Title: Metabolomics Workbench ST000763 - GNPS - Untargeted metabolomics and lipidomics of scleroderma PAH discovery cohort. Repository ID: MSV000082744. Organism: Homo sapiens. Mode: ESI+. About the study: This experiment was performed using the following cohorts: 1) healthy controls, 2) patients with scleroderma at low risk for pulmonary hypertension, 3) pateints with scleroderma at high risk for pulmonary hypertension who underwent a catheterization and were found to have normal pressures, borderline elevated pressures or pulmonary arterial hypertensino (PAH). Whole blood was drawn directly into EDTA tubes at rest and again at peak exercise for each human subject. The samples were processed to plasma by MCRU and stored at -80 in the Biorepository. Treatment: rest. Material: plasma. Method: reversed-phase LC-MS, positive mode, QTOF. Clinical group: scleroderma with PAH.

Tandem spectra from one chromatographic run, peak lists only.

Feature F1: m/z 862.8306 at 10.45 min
563.502 999
589.518 753
603.534 627
577.518 576
575.503 466
565.519 425
591.535 148
845.760 98
561.488 62
265.253 32

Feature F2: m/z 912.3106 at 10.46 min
591.534 999
912.317 867
613.518 280
625.517 249
895.774 238
894.867 176
608.862 175
609.866 165
607.851 154
610.876 121

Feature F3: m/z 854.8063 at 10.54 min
854.797 999
580.527 275
579.524 205
554.511 155
581.530 147
553.509 137
555.517 79
578.522 67
577.518 54
552.505 43

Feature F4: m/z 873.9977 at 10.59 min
576.507 999
600.508 740
575.504 676
856.754 582
599.497 282
574.493 261
602.521 221
577.514 147
601.526 118
574.584 113

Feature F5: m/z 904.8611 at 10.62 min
605.542 999
604.539 710
603.529 647
602.525 434
607.558 412
606.555 342
887.799 160
601.520 133
631.560 63
630.555 38

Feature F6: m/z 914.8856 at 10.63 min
615.534 999
617.548 830
896.886 654
593.549 627
914.893 574
601.511 537
630.615 363
601.533 347
907.781 308
897.789 264

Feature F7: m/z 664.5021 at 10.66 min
369.352 999
629.533 214
552.335 82
287.267 60
608.405 56
577.412 54
647.574 53
367.337 51
496.285 37
277.216 33

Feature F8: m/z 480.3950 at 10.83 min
88.113 999
480.396 983
89.116 349
379.238 90
393.239 50
102.131 40
90.116 37
339.289 35
351.224 32
463.385 27

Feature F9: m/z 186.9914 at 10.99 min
104.996 999
169.971 512
127.956 420
145.097 310
85.947 242
169.957 106
145.964 49

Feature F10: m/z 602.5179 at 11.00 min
602.520 999
88.113 595
217.125 33
252.277 26
537.264 23
384.328 6

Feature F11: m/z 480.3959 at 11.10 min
480.398 999
88.113 863
89.117 368
90.119 33
393.211 20
372.981 18
463.366 16
393.228 13
379.247 12
102.134 9

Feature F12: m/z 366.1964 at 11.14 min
279.093 999
88.114 441
366.199 320
201.047 171
324.192 34
331.255 25
306.195 24
223.104 23
282.196 16
265.167 15

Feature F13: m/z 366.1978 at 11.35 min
279.095 999
88.114 542
366.200 368
201.046 126
324.193 50
223.107 44
181.068 31
84.081 30
331.245 25
204.058 24

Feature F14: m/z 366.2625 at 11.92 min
279.094 999
88.113 726
366.263 285
201.047 103
331.252 52
223.107 40
324.195 29
283.176 27
349.271 23
279.183 20

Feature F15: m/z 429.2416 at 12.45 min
429.241 999
88.113 82
102.128 75
165.090 49
371.165 31
103.132 31
89.117 24
383.334 23
368.975 17
369.002 14

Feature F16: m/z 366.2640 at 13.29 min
279.093 999
88.113 731
366.263 219
201.046 99
331.251 36
223.106 34
282.179 23
324.192 23
283.180 18
279.184 18

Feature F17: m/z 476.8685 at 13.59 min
458.801 999
440.886 571
128.952 441
398.837 349
416.914 318
356.941 294
458.872 250
458.906 250
398.858 233
269.034 191

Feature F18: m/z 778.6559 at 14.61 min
743.624 999
778.658 851
473.330 310
221.047 190
761.633 116
725.611 116
461.293 64
713.581 53
116.144 44
731.585 39

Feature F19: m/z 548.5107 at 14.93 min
475.415 999
548.503 914
419.352 854
149.060 390
167.070 213
107.049 183
531.476 120
163.111 52
489.254 44
88.113 41

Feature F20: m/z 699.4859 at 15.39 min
699.494 999
601.518 244
579.536 202
639.222 9
120.966 7
639.170 6
429.240 6

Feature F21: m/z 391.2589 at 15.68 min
149.023 999
167.034 119
279.159 72
71.087 29
113.133 22
261.149 21
121.029 20
57.073 17

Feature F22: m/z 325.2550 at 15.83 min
88.113 999
238.155 162
242.186 126
223.107 95
264.989 80
283.174 77
266.185 52
196.143 49
224.105 47
84.082 46

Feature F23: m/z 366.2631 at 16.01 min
279.094 999
88.112 742
366.263 229
201.046 109
223.106 45
282.183 25
331.251 24
283.178 23
279.183 22
263.016 16

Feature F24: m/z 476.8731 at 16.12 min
269.045 999
128.954 692
338.829 498
440.887 497
398.862 405
398.941 405
347.995 379
460.270 290
440.873 284
416.978 276

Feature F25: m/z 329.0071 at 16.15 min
329.006 999
98.985 981
252.997 346
174.993 335
251.001 241
176.989 206
181.050 75
88.114 75
268.932 71
102.130 62

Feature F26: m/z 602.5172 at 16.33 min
602.515 999
88.113 434
525.222 12
542.269 8
555.275 6

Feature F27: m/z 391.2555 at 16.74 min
149.023 999
167.034 123
279.160 71
71.087 28
113.133 23
261.149 22
121.028 20
57.072 18

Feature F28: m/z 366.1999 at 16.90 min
279.093 999
88.113 527
366.202 350
201.046 128
223.109 49
331.254 31
282.184 23
349.289 19
324.200 19
279.183 18

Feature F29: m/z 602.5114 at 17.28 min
602.516 999
88.113 482
525.230 20
441.392 18
212.119 12
537.260 12
417.256 12
525.210 9
385.323 7
413.273 6

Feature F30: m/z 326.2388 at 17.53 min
88.113 999
309.226 158
265.956 132
239.149 125
265.994 109
197.131 73
266.983 65
308.205 60
284.163 59
89.116 56

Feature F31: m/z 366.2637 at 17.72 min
279.093 999
88.113 486
366.265 195
201.046 101
223.110 29
331.253 19
282.182 18
324.192 17
283.177 14
263.016 12

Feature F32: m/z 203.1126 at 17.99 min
82.998 999
143.057 936
101.010 934
143.048 219
143.021 202
161.082 143
128.953 128
142.925 101
143.009 67
125.050 63

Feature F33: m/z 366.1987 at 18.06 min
279.094 999
366.201 588
88.113 357
201.044 116
223.105 102
282.182 75
283.178 73
181.061 68
324.193 67
84.082 32

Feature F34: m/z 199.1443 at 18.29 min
199.143 999
157.973 499
98.974 480
158.011 196
157.100 170
180.980 111
115.051 90
129.101 84
116.949 80
181.020 66

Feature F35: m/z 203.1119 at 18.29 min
143.055 999
82.999 839
101.009 612
203.115 263
143.016 116
173.106 76
161.065 57
143.028 57
101.950 53
84.998 48

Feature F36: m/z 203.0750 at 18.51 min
82.999 999
143.055 938
101.008 677
143.019 231
203.072 172
161.093 88
173.106 69
128.955 61
143.033 59
101.949 56

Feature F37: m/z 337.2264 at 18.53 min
337.225 999
216.948 716
254.150 290
279.095 196
236.137 144
256.961 134
295.213 104
250.228 104
172.944 93
84.082 93
